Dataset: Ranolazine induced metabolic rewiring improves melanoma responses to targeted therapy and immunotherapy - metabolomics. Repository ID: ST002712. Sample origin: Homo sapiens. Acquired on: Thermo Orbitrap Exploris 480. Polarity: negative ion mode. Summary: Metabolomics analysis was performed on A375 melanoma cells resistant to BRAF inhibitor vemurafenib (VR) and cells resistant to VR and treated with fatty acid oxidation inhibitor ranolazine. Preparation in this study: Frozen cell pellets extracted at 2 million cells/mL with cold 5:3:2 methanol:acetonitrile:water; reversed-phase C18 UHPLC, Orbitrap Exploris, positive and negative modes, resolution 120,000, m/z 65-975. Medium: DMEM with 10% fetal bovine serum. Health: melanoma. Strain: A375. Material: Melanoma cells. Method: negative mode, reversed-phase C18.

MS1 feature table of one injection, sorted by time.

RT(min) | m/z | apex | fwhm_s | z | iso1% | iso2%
2.83 | 571.513 | 7.2e5 | 2 | 1 | 42 | -
2.83 | 418.326 | 5.1e5 | 9 | - | - | -
2.83 | 391.262 | 2.1e5 | 2 | - | - | -
2.83 | 323.220 | 1.6e5 | 2 | - | - | -
2.83 | 715.610 | 1.2e5 | 2 | - | - | -
2.83 | 337.206 | 9.8e4 | 1 | - | - | -
2.83 | 355.264 | 6.0e4 | 1 | - | - | -
2.83 | 285.207 | 4.8e4 | 2 | - | - | -
2.83 | 401.291 | 6.1e4 | 2 | - | - | -
2.83 | 415.307 | 3.2e5 | 2 | 1 | 27 | -
2.83 | 275.054 | 2.7e5 | 7 | - | - | -
2.83 | 215.093 | 1.4e5 | 8 | - | - | -
2.83 | 303.233 | 1.3e5 | 3 | - | - | -
2.83 | 239.060 | 1.0e5 | 3 | - | - | -
2.83 | 731.436 | 7.5e4 | 2 | - | - | -
2.83 | 655.456 | 7.3e4 | 3 | - | - | -
2.84 | 587.339 | 7.1e5 | 3 | - | - | -
2.84 | 677.550 | 4.6e5 | 4 | - | - | -
2.84 | 441.263 | 3.2e5 | 9 | - | - | -
2.84 | 589.336 | 2.8e5 | 4 | 1 | 46 | -
2.84 | 569.329 | 1.9e5 | 2 | - | - | -
2.84 | 461.203 | 1.2e5 | 1 | - | - | -
2.84 | 680.551 | 9.4e4 | 4 | - | - | -
2.84 | 597.368 | 7.6e4 | 7 | - | - | -
2.84 | 417.156 | 7.4e4 | 9 | - | - | -
2.84 | 229.108 | 6.9e4 | 11 | - | - | -
2.84 | 299.259 | 7.1e5 | 2 | 1 | 32 | -
2.84 | 468.290 | 2.8e5 | 5 | - | - | -
2.84 | 116.931 | 1.8e5 | 6 | - | - | -
2.84 | 612.385 | 1.0e5 | 3 | - | - | -
2.84 | 285.083 | 9.5e4 | 4 | - | - | -
2.84 | 126.965 | 8.0e4 | 3 | - | - | -
2.84 | 133.992 | 7.6e4 | 17 | - | - | -
2.84 | 172.958 | 6.3e4 | 2 | - | - | -
2.85 | 451.292 | 1.0e5 | 4 | - | - | -
2.85 | 103.040 | 1.0e5 | 4 | - | - | -
2.85 | 99.926 | 9.7e4 | 6 | - | - | -
2.85 | 119.035 | 9.0e4 | 6 | - | - | -
2.85 | 718.530 | 1.4e5 | 3 | - | - | -
2.86 | 407.266 | 6.6e5 | 2 | 1 | 22 | -
2.86 | 613.541 | 5.6e5 | 4 | 1 | 50 | -
2.86 | 701.503 | 4.2e5 | 1 | - | - | -
2.86 | 73.395 | 3.3e5 | 1 | - | - | -
2.86 | 845.618 | 3.2e5 | 3 | 1 | 44 | -
2.86 | 556.304 | 3.1e5 | 4 | 1 | 32 | -
2.86 | 672.498 | 3.0e5 | 2 | - | - | -
2.86 | 655.534 | 2.9e5 | 2 | - | - | -
2.86 | 91.312 | 2.6e5 | 4 | - | - | -
2.86 | 97.574 | 2.3e5 | 2 | - | - | -
2.86 | 367.228 | 2.1e5 | 3 | - | - | -
2.86 | 80.280 | 2.0e5 | 3 | - | - | -
2.86 | 93.819 | 1.9e5 | 1 | - | - | -
2.86 | 339.327 | 1.6e5 | 2 | - | - | -
2.86 | 329.270 | 1.6e5 | 1 | - | - | -
2.86 | 284.268 | 1.6e5 | 6 | - | - | -
2.86 | 168.034 | 1.5e5 | 5 | - | - | -
2.86 | 143.071 | 1.4e5 | 6 | - | - | -
2.86 | 501.416 | 1.0e5 | 2 | - | - | -
2.86 | 116.035 | 8.9e4 | 5 | - | - | -
2.86 | 91.811 | 8.7e4 | 3 | - | - | -
2.87 | 585.510 | 7.4e5 | 3 | 1 | 54 | -
2.87 | 803.662 | 6.3e5 | 2 | 1 | 47 | -
2.87 | 557.479 | 6.3e5 | 2 | 1 | 31 | -
2.87 | 721.501 | 6.0e5 | 2 | - | - | -
2.87 | 627.521 | 5.9e5 | 1 | 1 | 33 | -
2.87 | 788.523 | 5.3e5 | 2 | 1 | 47 | -
2.87 | 728.524 | 5.2e5 | 3 | 1 | 46 | -
2.87 | 771.518 | 4.5e5 | 8 | - | - | -
2.87 | 702.508 | 4.5e5 | 1 | - | - | -
2.87 | 899.565 | 4.4e5 | 3 | - | - | -
2.87 | 736.493 | 4.4e5 | 2 | 1 | 43 | -
2.87 | 390.277 | 3.9e5 | 3 | - | - | -
2.87 | 762.508 | 3.8e5 | 3 | 1 | 64 | -
2.87 | 427.200 | 3.7e5 | 2 | - | - | -
2.87 | 688.492 | 3.6e5 | 3 | 1 | 41 | -
2.87 | 762.544 | 3.5e5 | 2 | - | - | -
2.87 | 738.508 | 3.3e5 | 3 | 1 | 53 | -
2.87 | 617.482 | 3.2e5 | 3 | - | - | -
2.87 | 698.513 | 3.1e5 | 3 | 1 | 37 | -
2.87 | 433.333 | 2.7e5 | 2 | - | - | -
2.87 | 760.530 | 2.6e5 | 2 | - | - | -
2.87 | 641.573 | 2.5e5 | 2 | 1 | 57 | -
2.87 | 583.494 | 2.2e5 | 3 | - | - | -
2.87 | 763.609 | 2.2e5 | 2 | - | - | -
2.87 | 712.493 | 2.2e5 | 4 | - | - | -
2.87 | 609.510 | 2.2e5 | 3 | - | - | -
2.87 | 97.322 | 1.9e5 | 3 | - | - | -
2.87 | 85.171 | 1.7e5 | 2 | - | - | -
2.87 | 719.513 | 1.7e5 | 1 | - | - | -
2.87 | 533.334 | 1.6e5 | 2 | - | - | -
2.87 | 376.271 | 1.5e5 | 2 | - | - | -
2.87 | 701.540 | 1.5e5 | 2 | - | - | -
2.87 | 839.563 | 1.4e5 | 4 | - | - | -
2.87 | 750.509 | 1.4e5 | 3 | - | - | -
2.87 | 669.604 | 1.3e5 | 3 | - | - | -
2.87 | 83.170 | 1.2e5 | 3 | - | - | -
2.87 | 87.838 | 1.0e5 | 4 | - | - | -
2.87 | 785.670 | 3.3e5 | 3 | 1 | 69 | -
2.87 | 736.529 | 2.9e5 | 3 | 1 | 44 | -
2.87 | 702.597 | 2.5e5 | 3 | - | - | -
